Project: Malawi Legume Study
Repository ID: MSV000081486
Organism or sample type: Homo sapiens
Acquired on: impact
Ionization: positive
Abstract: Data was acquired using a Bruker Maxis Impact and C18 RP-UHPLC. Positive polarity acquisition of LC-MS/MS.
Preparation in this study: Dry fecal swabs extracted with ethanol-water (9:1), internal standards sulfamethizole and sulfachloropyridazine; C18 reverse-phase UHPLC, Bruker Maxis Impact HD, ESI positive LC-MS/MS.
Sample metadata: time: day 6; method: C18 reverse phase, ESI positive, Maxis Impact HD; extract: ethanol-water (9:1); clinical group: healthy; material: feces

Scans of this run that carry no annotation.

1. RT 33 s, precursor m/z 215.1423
92.060   5; 106.055   6; 111.976   7; 116.077   100; 125.991   6; 129.070   5; 158.929   5; 158.989   6; 170.041   5; 176.944   4; 195.992   5; 197.103   5; 211.012   9; 215.143   52

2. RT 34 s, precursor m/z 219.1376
76.045   6; 86.103   12; 87.109   6; 126.050   9; 130.056   5; 131.006   7; 132.108   100; 132.936   6; 146.087   8; 155.120   12; 156.080   5; 160.994   5; 173.135   58; 174.083   6; 174.093   8; 174.142   8; 175.095   8; 177.972   8; 183.003   6; 187.931   6; 190.104   4; 193.003   7; 197.031   8; 198.220   6; 201.017   5; 201.125   11; 202.072   8; 205.023   6; 205.133   8; 207.019   5; 207.079   7; 207.143   5; 209.010   8; 209.033   4; 213.877   6; 219.135   86

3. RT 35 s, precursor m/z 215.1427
114.977   5; 116.050   6; 116.077   100; 122.031   6; 124.013   5; 127.081   5; 128.072   5; 132.040   5; 136.089   9; 187.112   6; 191.996   7; 210.902   4; 215.145   56

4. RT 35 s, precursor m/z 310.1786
88.028   6; 98.069   5; 103.061   7; 116.076   15; 120.089   8; 121.069   4; 126.063   5; 134.050   5; 136.046   6; 137.135   5; 142.001   5; 142.023   5; 165.026   4; 166.081   5; 167.120   6; 185.087   5; 188.048   4; 192.996   7; 195.114   20; 197.111   7; 208.030   14; 213.130   100; 214.135   8; 216.944   5; 220.101   5; 226.035   8; 233.002   4; 244.116   9; 258.012   5; 290.890   7; 292.117   5; 296.094   6; 296.993   5; 306.000   15; 307.006   6; 310.179   51

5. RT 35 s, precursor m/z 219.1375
85.003   5; 86.103   11; 105.040   5; 120.045   4; 126.107   3; 127.045   4; 128.114   5; 132.076   5; 132.108   76; 132.908   5; 133.111   14; 136.937   5; 147.036   4; 156.045   7; 157.085   4; 169.949   6; 171.989   4; 172.032   4; 173.135   40; 174.994   7; 175.096   4; 176.123   6; 177.011   5; 190.052   7; 194.101   4; 197.018   6; 201.093   5; 201.128   27; 202.012   5; 202.114   4; 208.062   7; 209.027   4; 213.028   4; 214.973   4; 215.031   4; 219.139   100

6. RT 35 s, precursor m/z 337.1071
119.055   8; 127.095   5; 167.115   11; 170.115   5; 225.104   6; 225.886   9; 235.084   4; 239.046   5; 240.033   5; 253.026   6; 256.137   5; 257.974   8; 269.166   7; 276.083   4; 281.156   15; 283.006   6; 289.127   5; 315.905   6; 331.216   12; 334.250   5; 335.183   11; 337.106   100

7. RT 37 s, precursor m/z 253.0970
134.078   15; 144.063   17; 146.033   16; 148.067   16; 150.060   21; 155.983   23; 162.070   100; 163.045   18; 166.018   27; 172.045   22; 173.027   17; 175.987   17; 180.081   26; 190.065   69; 193.104   16; 195.033   13; 196.115   17; 210.160   17; 218.057   33; 224.003   28; 228.906   15; 228.959   17; 231.919   21; 235.962   21; 236.073   75; 246.099   20; 247.041   16; 253.100   45

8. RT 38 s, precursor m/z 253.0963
110.080   32; 120.064   43; 120.987   30; 134.076   70; 134.105   35; 137.033   68; 140.008   40; 145.043   43; 147.044   49; 162.070   29; 175.042   25; 190.063   63; 194.102   35; 197.003   41; 206.048   33; 208.074   29; 211.939   54; 234.947   29; 236.068   100; 248.925   36

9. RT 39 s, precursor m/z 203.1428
85.079   11; 86.104   33; 95.092   7; 108.051   5; 116.063   8; 116.985   4; 131.104   6; 132.085   6; 132.107   100; 133.110   5; 138.064   4; 157.078   4; 157.136   24; 160.991   5; 162.009   6; 163.979   6; 167.069   7; 173.103   6; 174.994   9; 176.026   5; 178.987   5; 181.015   5; 187.955   5; 200.998   5; 203.144   80

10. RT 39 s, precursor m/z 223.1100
91.062   5; 97.975   6; 111.969   4; 113.066   10; 116.006   4; 120.013   5; 120.086   100; 135.052   5; 138.971   5; 139.966   6; 153.045   6; 154.004   7; 156.988   5; 158.101   8; 160.097   6; 170.972   5; 173.029   6; 176.116   27; 177.938   6; 198.924   5; 201.141   7; 204.096   9; 207.058   5

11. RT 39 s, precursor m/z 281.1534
81.079   5; 98.985   3; 105.062   5; 109.100   7; 116.077   31; 117.081   4; 118.082   4; 119.054   10; 125.102   8; 135.029   4; 136.057   7; 136.081   100; 137.085   17; 139.116   4; 147.050   4; 148.058   5; 150.061   4; 156.082   4; 162.009   5; 163.159   6; 175.117   4; 180.064   4; 209.053   4; 214.045   4; 216.081   4; 216.965   7; 218.065   4; 219.213   4; 220.130   4; 223.107   4; 234.118   4; 256.940   4; 264.044   4; 279.110   11; 279.142   9; 279.231   4

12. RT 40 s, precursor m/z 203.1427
86.102   21; 115.964   7; 126.067   8; 128.958   6; 132.107   97; 133.114   11; 134.990   6; 135.076   8; 141.080   5; 144.081   5; 144.997   7; 157.139   42; 158.018   7; 160.002   6; 178.972   7; 185.130   7; 189.007   5; 199.156   7; 203.143   100

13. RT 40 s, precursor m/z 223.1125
76.030   5; 85.109   6; 95.093   4; 97.995   5; 103.060   6; 114.110   5; 119.084   5; 120.088   100; 121.089   26; 131.978   6; 134.035   6; 134.101   5; 137.077   7; 149.032   6; 158.065   4; 176.090   6; 176.113   15; 176.988   12; 182.983   6; 188.956   5; 190.964   4; 200.972   9; 201.014   7; 206.095   6; 208.019   8

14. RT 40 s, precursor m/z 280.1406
95.096   3; 98.995   3; 104.060   5; 114.060   3; 115.013   2; 116.077   85; 119.056   11; 121.068   4; 121.104   3; 129.111   4; 133.037   4; 136.036   3; 136.081   100; 137.081   5; 138.088   2; 139.153   4; 145.114   4; 147.055   2; 147.127   2; 148.049   2; 150.065   8; 151.070   3; 156.081   3; 168.072   2; 182.084   7; 204.137   3; 216.066   2; 225.044   6; 232.049   3; 235.139   2; 236.913   2; 243.203   3; 248.095   2; 262.118   5; 263.111   2

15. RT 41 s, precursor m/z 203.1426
86.104   18; 95.092   3; 102.059   3; 128.057   3; 132.108   100; 132.972   6; 133.103   5; 135.112   4; 157.139   49; 158.009   3; 176.023   5; 176.978   8; 178.965   5; 179.123   6; 180.022   4; 181.046   3; 185.132   5; 188.111   3; 193.004   3; 196.970   6; 200.982   4; 203.144   53

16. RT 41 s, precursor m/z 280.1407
84.032   3; 84.967   3; 87.050   2; 88.050   2; 102.062   2; 105.055   3; 106.057   2; 114.062   3; 115.063   3; 116.078   60; 117.082   5; 118.079   5; 119.055   6; 121.070   2; 133.040   2; 136.081   100; 137.083   7; 145.076   2; 150.032   3; 150.065   15; 171.069   2; 179.156   3; 220.108   2; 233.172   2; 234.096   2; 234.121   3; 236.157   3; 262.081   6; 280.139   8

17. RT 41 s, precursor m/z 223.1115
82.878   13; 91.061   8; 113.969   4; 120.087   100; 131.055   7; 137.114   6; 176.110   42; 176.990   5; 177.013   7; 177.986   4; 200.070   9; 200.975   5; 203.059   6; 204.031   9; 208.055   8; 216.961   6; 223.113   11

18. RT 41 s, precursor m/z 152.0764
86.056   7; 98.982   10; 99.050   8; 107.965   6; 110.063   12; 111.065   8; 128.025   7; 134.946   5; 137.030   7; 152.075   100

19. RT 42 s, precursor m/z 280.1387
86.102   2; 91.060   2; 104.059   6; 114.061   4; 116.038   2; 116.077   74; 117.082   9; 118.002   2; 119.055   6; 120.084   2; 121.070   5; 135.112   2; 136.081   100; 137.086   13; 147.047   3; 150.064   4; 152.059   2; 153.133   3; 159.063   3; 182.087   3; 183.091   2; 189.174   2; 196.953   3; 220.107   4; 234.118   2; 238.934   2; 245.880   2; 249.938   3; 250.950   2; 262.081   3; 262.107   7; 263.239   3; 280.136   17

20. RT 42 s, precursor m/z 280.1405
91.061   4; 104.059   3; 114.058   5; 116.076   65; 117.078   3; 119.056   7; 121.070   3; 136.081   100; 137.086   7; 150.062   6; 152.112   3; 179.182   2; 192.913   2; 211.937   3; 234.121   5; 255.923   2; 259.907   3; 261.094   2; 262.079   5; 262.110   7; 280.144   22

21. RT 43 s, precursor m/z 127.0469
81.039   6; 84.967   19; 86.974   6; 98.990   4; 102.977   20; 120.982   5; 127.044   100

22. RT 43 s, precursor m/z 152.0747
100.035   8; 110.015   9; 110.066   29; 117.026   8; 128.027   6; 130.023   7; 136.040   8; 141.032   10; 142.157   12; 147.025   6; 152.075   100

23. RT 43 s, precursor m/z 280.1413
84.050   4; 91.062   9; 95.057   3; 102.062   5; 104.060   6; 114.063   8; 115.072   4; 116.076   100; 117.074   4; 118.081   5; 119.059   6; 130.056   3; 133.037   6; 136.081   96; 137.082   11; 142.054   4; 147.050   10; 150.062   21; 171.149   3; 174.988   3; 187.981   3; 195.998   3; 198.133   3; 201.114   4; 215.086   3; 215.150   5; 259.909   4; 260.109   3; 262.082   4; 262.108   8; 263.243   3; 267.112   3; 272.101   3; 274.062   3; 275.056   5; 280.137   11

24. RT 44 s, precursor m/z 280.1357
84.048   3; 91.058   5; 97.105   3; 104.060   5; 114.064   6; 115.063   4; 116.078   53; 117.079   6; 119.055   14; 120.058   2; 121.109   3; 130.058   6; 132.076   4; 133.038   7; 133.081   2; 134.038   4; 136.081   100; 137.049   3; 137.086   20; 138.087   2; 139.116   4; 147.049   7; 148.065   2; 150.065   9; 163.153   3; 167.026   2; 168.070   2; 176.942   3; 184.975   7; 186.974   2; 194.915   2; 215.180   3; 231.094   2; 259.016   3; 262.111   4; 264.117   3

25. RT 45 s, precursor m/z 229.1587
86.105   100; 114.978   7; 116.076   95; 117.082   8; 118.103   18; 143.955   6; 144.064   11; 169.053   13; 172.999   8; 173.994   13; 179.031   9; 181.068   10; 181.953   28; 182.095   6; 185.015   7; 185.170   6; 186.952   10; 186.977   7; 191.044   8; 195.022   7; 202.041   8; 202.081   11; 204.979   15; 205.031   7; 207.974   9; 215.022   9; 225.030   25; 229.159   74

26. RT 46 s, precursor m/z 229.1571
86.103   82; 87.107   8; 116.078   100; 117.084   10; 128.995   10; 138.106   17; 142.974   7; 154.949   6; 162.990   7; 167.147   6; 168.032   6; 171.023   6; 176.970   7; 177.022   7; 183.006   6; 186.959   12; 188.072   6; 189.034   7; 191.187   6; 196.061   10; 201.008   11; 204.005   8; 204.963   9; 206.014   12; 216.041   14; 219.016   10; 229.158   50

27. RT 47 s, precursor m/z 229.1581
86.104   100; 116.078   86; 117.079   7; 118.929   5; 125.990   5; 136.083   5; 136.935   5; 142.972   5; 157.091   7; 160.118   4; 174.983   8; 176.024   4; 177.025   5; 179.019   8; 182.095   12; 183.008   6; 186.961   9; 187.040   6; 187.111   4; 204.910   4; 204.973   12; 205.061   8; 205.976   6; 207.027   7; 216.060   5; 218.863   4; 219.015   7; 221.055   8; 229.156   93

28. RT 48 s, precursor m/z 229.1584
86.104   76; 98.068   5; 116.076   100; 117.078   14; 118.082   3; 121.060   4; 123.086   5; 123.951   3; 132.103   4; 135.950   4; 144.106   4; 145.930   4; 159.000   3; 163.944   4; 170.998   4; 172.956   6; 186.965   6; 193.130   3; 195.105   3; 204.974   5; 205.017   3; 205.967   3; 206.137   4; 211.111   3; 216.939   4; 224.937   3; 229.157   67

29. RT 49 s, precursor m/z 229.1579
86.103   86; 114.978   2; 116.076   100; 121.070   3; 122.089   4; 130.089   4; 143.158   2; 156.067   2; 163.947   4; 179.125   4; 181.953   2; 182.104   8; 186.986   3; 189.063   4; 201.024   4; 203.028   3; 204.973   10; 205.110   5; 205.956   3; 207.030   3; 208.150   3; 209.061   4; 210.987   2; 213.049   3; 219.026   3; 224.952   3; 229.159   49

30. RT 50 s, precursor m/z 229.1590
74.938   3; 85.111   4; 86.103   66; 87.108   5; 109.111   4; 116.077   70; 117.078   4; 117.988   2; 122.065   4; 128.960   4; 140.984   4; 158.044   4; 159.973   2; 163.945   5; 166.125   2; 168.043   3; 169.114   2; 173.983   3; 182.094   3; 186.957   3; 204.972   2; 205.144   6; 206.047   3; 213.065   4; 216.142   5; 218.969   4; 219.020   11; 222.977   4; 229.158   100

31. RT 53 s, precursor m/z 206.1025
105.039   2; 118.071   19; 119.074   3; 130.072   3; 132.087   5; 142.069   3; 144.086   8; 146.065   37; 147.068   4; 159.097   10; 170.064   2; 188.074   100; 189.080   15; 206.104   2

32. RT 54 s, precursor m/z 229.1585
84.051   3; 86.104   59; 116.076   100; 119.968   3; 121.071   4; 128.954   5; 132.112   4; 136.080   4; 146.964   4; 163.947   6; 165.022   4; 172.942   3; 178.933   4; 183.004   5; 185.083   3; 186.949   3; 186.967   3; 187.018   4; 198.029   4; 202.009   4; 204.975   3; 212.043   3; 229.158   66

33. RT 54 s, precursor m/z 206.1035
118.070   12; 132.087   9; 142.070   3; 143.080   5; 144.085   15; 146.065   35; 147.069   4; 159.097   14; 170.065   7; 188.075   100; 189.080   14

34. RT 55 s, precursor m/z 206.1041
118.071   8; 132.086   4; 143.077   4; 144.085   9; 146.065   28; 159.096   6; 170.065   4; 188.074   100; 189.078   13; 206.104   2

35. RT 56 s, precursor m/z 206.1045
118.071   9; 132.085   5; 142.071   3; 143.078   3; 144.087   8; 146.065   28; 147.069   4; 159.096   7; 170.063   3; 188.075   100; 189.078   11

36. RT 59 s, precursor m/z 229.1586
85.038   2; 86.105   52; 116.077   100; 117.080   7; 156.005   2; 163.945   2; 219.019   3; 229.158   89

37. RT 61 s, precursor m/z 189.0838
83.066   4; 84.964   3; 100.996   3; 115.060   3; 117.062   3; 118.072   31; 118.947   3; 134.017   2; 143.077   26; 144.086   34; 146.066   100; 147.068   10; 149.013   2; 149.970   4; 164.006   4; 170.065   16

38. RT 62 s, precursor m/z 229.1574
86.104   47; 116.077   100; 117.081   4; 139.094   2; 144.096   3; 176.950   2; 177.047   2; 201.017   2; 210.023   2; 229.159   58

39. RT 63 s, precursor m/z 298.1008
86.103   16; 136.067   100; 137.069   21; 140.082   7; 145.036   5; 155.100   8; 163.156   9; 165.015   7; 166.058   5; 196.129   9; 202.013   5; 206.991   7; 240.960   7; 246.043   9; 251.950   6; 252.063   6; 252.915   6; 254.113   5; 257.256   8; 258.249   8; 258.990   8; 273.952   9; 279.095   9; 284.928   9; 292.821   5

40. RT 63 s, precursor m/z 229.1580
86.104   38; 87.108   5; 116.077   100; 159.988   2; 181.956   3; 204.971   2; 229.159   82
